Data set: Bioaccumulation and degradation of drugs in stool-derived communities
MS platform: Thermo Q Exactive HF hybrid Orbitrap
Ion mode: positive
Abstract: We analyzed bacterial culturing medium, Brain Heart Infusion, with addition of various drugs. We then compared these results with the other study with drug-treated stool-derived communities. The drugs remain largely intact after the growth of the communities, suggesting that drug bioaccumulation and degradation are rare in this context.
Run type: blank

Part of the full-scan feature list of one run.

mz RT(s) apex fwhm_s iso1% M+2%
275.278 103 1.1e5 10 - -
287.980 103 1.1e5 25 - -
146.060 103 6.8e4 6 - -
336.803 103 6.1e4 5 - -
235.169 103 5.0e4 2 - -
113.035 103 5.0e4 5 - -
143.154 103 4.8e4 2 - -
219.174 103 3.7e5 9 - -
126.074 103 3.1e5 34 - -
210.058 103 2.8e5 65 - -
77.039 103 1.8e5 2 - -
437.796 103 1.6e5 21 - -
84.064 103 8.8e4 17 - -
160.023 103 7.1e4 16 - -
182.190 103 6.8e4 4 - -
107.518 103 6.7e4 5 - -
110.522 104 3.5e5 8 - -
230.248 104 1.4e5 9 - -
303.904 104 1.2e5 19 - -
108.045 104 1.0e5 38 - -
102.066 104 1.0e5 5 - -
140.071 104 8.8e4 27 - -
133.032 104 6.0e4 6 - -
185.128 104 4.7e4 3 - -
149.111 104 4.7e5 3 - -
268.104 104 2.7e5 5 - -
214.148 104 1.5e5 9 - -
142.004 104 8.8e4 5 - -
96.962 104 8.6e4 5 - -
196.221 104 8.2e4 4 - -
304.902 104 6.3e4 8 - -
274.274 104 6.6e5 11 - -
80.050 104 2.4e5 20 - -
246.243 104 1.6e5 7 - -
194.081 104 8.9e4 18 - -
306.902 104 8.3e4 14 - -
205.086 104 8.1e4 31 - -
134.045 104 8.0e4 22 - -
159.157 104 7.9e4 8 - -
182.970 104 7.7e4 21 - -
294.206 104 6.5e4 4 - -
114.066 105 7.2e5 4 - -
216.095 105 1.7e5 18 - -
155.082 105 1.3e5 32 - -
98.014 105 1.0e5 8 - -
440.125 105 9.6e4 5 - -
155.118 105 9.4e4 13 - -
400.845 105 9.0e4 16 - -
505.749 105 7.6e4 15 - -
271.166 105 7.2e4 9 - -
150.128 105 7.2e4 7 - -
243.018 105 7.0e4 3 - -
197.168 105 6.2e4 9 - -
395.796 105 5.5e4 7 - -
89.507 105 4.0e5 12 - -
212.074 105 2.8e5 45 - -
60.058 105 2.3e5 6 - -
97.515 105 1.7e5 12 - -
288.891 105 1.6e5 11 - -
99.014 105 1.5e5 11 - -
169.097 105 9.9e4 21 - -
159.030 105 9.8e4 11 - -
196.048 105 7.8e4 10 - -
184.133 105 7.5e4 7 - -
132.066 105 7.2e4 7 - -
285.894 106 2.4e5 23 - -
327.919 106 2.0e5 18 - -
258.036 106 1.5e5 2 - -
214.030 106 1.5e5 7 - -
214.070 106 1.2e5 13 - -
131.118 106 8.4e4 17 - -
245.129 106 7.9e4 30 - -
125.972 106 7.9e4 4 - -
209.154 106 7.3e4 5 - -
189.113 106 7.3e4 7 - -
141.091 106 6.8e4 7 - -
198.236 106 4.9e4 2 - -
214.145 106 1.6e5 24 - -
218.212 106 1.5e5 4 - -
175.138 106 1.4e5 2 - -
102.123 106 1.2e5 5 - -
102.147 106 1.1e5 19 - -
103.125 106 8.8e4 15 - -
217.010 106 6.7e4 2 - -
132.095 106 6.6e4 4 - -
149.117 106 6.2e4 4 - -
92.037 106 3.8e5 110 - -
359.819 106 2.5e5 20 - -
183.985 106 2.0e5 3 - -
279.207 106 8.4e4 6 - -
137.071 106 7.3e4 9 - -
407.822 107 2.1e5 22 - -
211.144 107 1.6e5 28 - -
455.807 107 6.8e4 11 - -
119.086 107 6.4e4 5 - -
77.039 107 2.0e5 3 - -
438.128 107 8.8e4 4 - -
336.311 107 7.5e4 5 - -
183.113 107 6.8e4 13 - -
153.102 107 6.4e4 3 - -
